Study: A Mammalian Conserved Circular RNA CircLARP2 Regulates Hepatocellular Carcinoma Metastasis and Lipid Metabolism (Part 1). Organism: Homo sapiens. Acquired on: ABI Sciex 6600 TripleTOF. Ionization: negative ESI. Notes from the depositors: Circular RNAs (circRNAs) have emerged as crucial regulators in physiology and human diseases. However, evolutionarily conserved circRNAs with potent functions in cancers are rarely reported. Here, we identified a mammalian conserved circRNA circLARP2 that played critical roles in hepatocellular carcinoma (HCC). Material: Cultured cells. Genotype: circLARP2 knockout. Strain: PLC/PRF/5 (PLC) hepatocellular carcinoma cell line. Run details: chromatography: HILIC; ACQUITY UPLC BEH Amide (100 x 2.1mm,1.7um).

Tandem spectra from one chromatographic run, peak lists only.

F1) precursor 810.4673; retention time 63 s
m/z: 78.918,253.196,253.212,281.237,353.051,354.049,375.008,375.040,401.084,714.508,716.533,716.579,717.485,717.527,726.804,729.087,729.534,729.576,730.092,775.033,810.467
INTENSITY: 9,4,9,4,100,13,4,13,4,13,91,9,4,9,4,72,9,9,13,4,4

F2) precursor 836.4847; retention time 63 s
m/z: 78.921,129.057,279.226,281.248,283.264,375.030,714.492,714.526,716.473,716.511,716.552,729.083,742.537,743.503,743.537,810.451,810.487
INTENSITY: 24,12,12,12,12,12,12,12,12,48,48,12,100,12,12,12,24

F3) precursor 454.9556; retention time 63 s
m/z: 353.048,354.052,375.030
INTENSITY: 100,9,12

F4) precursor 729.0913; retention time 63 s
m/z: 353.046,354.058,375.033,729.087
INTENSITY: 100,6,9,43

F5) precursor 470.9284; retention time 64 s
m/z: 192.049,353.051,354.055,391.001
INTENSITY: 4,100,6,10

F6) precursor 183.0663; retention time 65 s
m/z: 78.919,80.917,95.013,96.958,109.012,109.020,111.046,123.007,137.013,139.083
INTENSITY: 100,79,3,3,3,14,3,3,5,65

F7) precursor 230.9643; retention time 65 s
m/z: 61.993,78.918,80.918,96.957,101.064,102.915,121.026,129.056,139.078,183.065,199.054,199.066,200.070
INTENSITY: 4,100,13,9,4,9,4,18,13,4,4,4,9

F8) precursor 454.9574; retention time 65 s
m/z: 353.046,354.050,375.032
INTENSITY: 100,7,13

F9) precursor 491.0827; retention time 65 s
m/z: 78.919,80.918,129.057,184.818,187.010,353.043,354.055,371.056,375.027,376.034
INTENSITY: 3,3,3,3,3,100,9,7,30,4

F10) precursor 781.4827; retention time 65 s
m/z: 78.921,80.917,187.010,187.022,286.726,353.051,354.050,375.024,454.960,455.952,457.965,476.939,683.346,685.526,685.556,687.533,687.577,688.528,731.529,731.548,731.586,781.478
INTENSITY: 9,17,9,9,9,26,9,17,17,17,9,9,9,17,17,100,26,17,17,9,17,17

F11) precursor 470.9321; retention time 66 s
m/z: 129.056,163.895,192.047,221.155,351.047,351.953,353.045,354.049,375.030,391.006,392.026
INTENSITY: 2,2,4,2,2,2,100,6,2,9,2

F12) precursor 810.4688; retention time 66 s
m/z: 78.918,80.918,227.204,253.210,253.223,255.230,281.241,281.253,353.043,354.034,375.013,376.045,391.003,459.719,714.500,714.530,716.515,717.523,723.494,736.489,758.559,810.475
INTENSITY: 14,7,3,7,3,7,3,3,48,3,3,3,3,3,7,3,100,23,3,3,7,10

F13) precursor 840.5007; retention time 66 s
m/z: 78.918,80.918,253.205,255.221,255.237,281.256,303.223,353.048,353.059,375.030,454.938,714.489,716.496,716.541,744.557,745.496,745.539,746.563,766.529,790.530,810.459,811.500
INTENSITY: 2,14,2,2,5,10,2,5,5,2,2,2,7,13,100,2,10,12,15,7,5,5

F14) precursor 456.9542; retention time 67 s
m/z: 353.045,354.057,355.052,375.027
INTENSITY: 100,6,7,12

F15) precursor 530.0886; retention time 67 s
m/z: 78.921,80.918,184.824,214.025,214.040,225.844,276.140,305.243,353.048,354.060,375.035,376.026,376.054,377.038,378.035,391.999,428.074,457.069,486.103,487.079,487.110,530.093
INTENSITY: 10,7,3,3,3,3,3,7,13,7,13,7,7,13,10,3,3,13,100,10,3,7

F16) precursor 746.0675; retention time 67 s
m/z: 229.205,253.210,254.217,255.231,256.230,257.241,281.249,282.246,282.275,283.253,301.226,327.229,353.046,354.047,355.042,371.057,390.998,392.013,418.278,436.277,486.094,746.057
INTENSITY: 3,4,3,6,4,3,15,10,3,9,3,63,100,85,6,3,3,3,3,14,4,22

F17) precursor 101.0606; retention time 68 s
m/z: 83.935,84.952,101.059
INTENSITY: 100,100,52

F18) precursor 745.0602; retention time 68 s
m/z: 253.221,255.237,281.249,282.249,353.048,354.044,391.009,745.063
INTENSITY: 3,4,30,11,100,6,2,13

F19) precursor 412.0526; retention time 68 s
m/z: 61.989,78.918,80.913,80.919,129.054,192.047,353.056,354.052,355.029,355.044,375.030,376.040,376.059,377.038
INTENSITY: 7,73,13,7,13,7,26,100,13,13,33,63,20,13

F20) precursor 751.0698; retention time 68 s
m/z: 80.913,187.018,303.224,304.233,353.043,374.989,375.027,376.013,376.054,677.508,701.527,751.066
INTENSITY: 3,3,3,3,3,3,100,3,3,3,3,64

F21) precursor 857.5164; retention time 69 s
m/z: 96.955,96.965,129.059,182.822,353.051,375.022,677.515,713.547,751.066,751.528,751.567,773.075,783.600,784.560
INTENSITY: 67,33,33,33,33,100,33,33,100,33,33,33,67,33

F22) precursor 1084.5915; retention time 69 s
m/z: 353.043,353.106,354.052,355.036,603.368,857.378,857.461,857.514,857.535,857.592,858.547,1081.242,1084.580
INTENSITY: 99,3,13,3,3,3,3,16,3,3,3,3,100

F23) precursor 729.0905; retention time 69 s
m/z: 353.048,354.052,375.032,729.087
INTENSITY: 100,6,10,64

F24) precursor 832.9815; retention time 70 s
m/z: 129.057,130.060,353.045,375.021,454.944,455.967,456.952,688.535,689.549,729.083,730.089,731.065,731.084,751.070,752.071,752.094,753.073,758.563,758.594,773.031,773.047,773.078
INTENSITY: 58,10,66,23,8,10,75,41,10,100,12,8,13,59,10,8,14,12,8,27,28,8

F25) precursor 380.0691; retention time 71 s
m/z: 59.014,78.917,79.951,80.917,93.029,96.962,129.050,129.064,168.028,169.040,233.151,243.029,277.011,277.028,284.261,298.991,299.006,299.988,319.254,335.256,357.054,357.094
INTENSITY: 11,22,11,100,11,6,6,6,6,6,6,6,11,11,6,6,6,6,11,11,17,11

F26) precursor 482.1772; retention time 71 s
m/z: 61.987,78.917,80.913,80.917,96.958,119.945,127.086,129.051,152.979,165.891,192.042,192.053,245.130,289.122,353.046,355.042,371.054,381.081,438.257
INTENSITY: 26,50,26,50,26,26,100,26,26,26,26,50,50,50,100,50,26,26,26

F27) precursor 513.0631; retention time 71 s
m/z: 78.922,80.917,96.960,135.965,135.980,136.870,182.826,192.045,207.872,283.265,353.046,354.042,354.060,355.026,355.063,375.022,375.063,376.037,377.273,392.993,431.313
INTENSITY: 8,10,3,3,3,3,3,5,3,3,38,5,8,3,3,100,3,8,3,3,3

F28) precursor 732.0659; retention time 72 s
m/z: 78.918,80.914,227.195,253.214,254.221,255.237,256.224,267.239,268.233,282.256,352.943,353.048,354.052,355.045,356.051,375.030,376.037,377.019,377.035,378.021,378.043,379.084
INTENSITY: 4,4,4,4,4,11,4,4,7,7,7,87,100,84,95,15,15,7,15,11,7,7

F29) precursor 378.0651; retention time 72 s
m/z: 59.014,61.991,78.919,80.917,80.963,85.027,91.053,93.032,96.960,116.924,129.059,184.824,220.141,221.147,236.100,272.080,277.009,293.179,298.146,298.241,298.994,331.020
INTENSITY: 4,7,100,12,6,2,2,6,4,2,7,4,6,6,6,4,7,6,6,4,9,4

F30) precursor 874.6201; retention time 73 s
m/z: 114.934,115.041,116.041,116.927,129.054,130.057,267.083,327.224,353.048,353.067,375.027,571.173,730.549,730.579,744.531,744.557,773.040,778.531,778.566,800.562,871.877,874.613
INTENSITY: 2,86,2,7,53,2,2,2,7,5,2,2,7,5,5,17,5,5,7,12,5,100
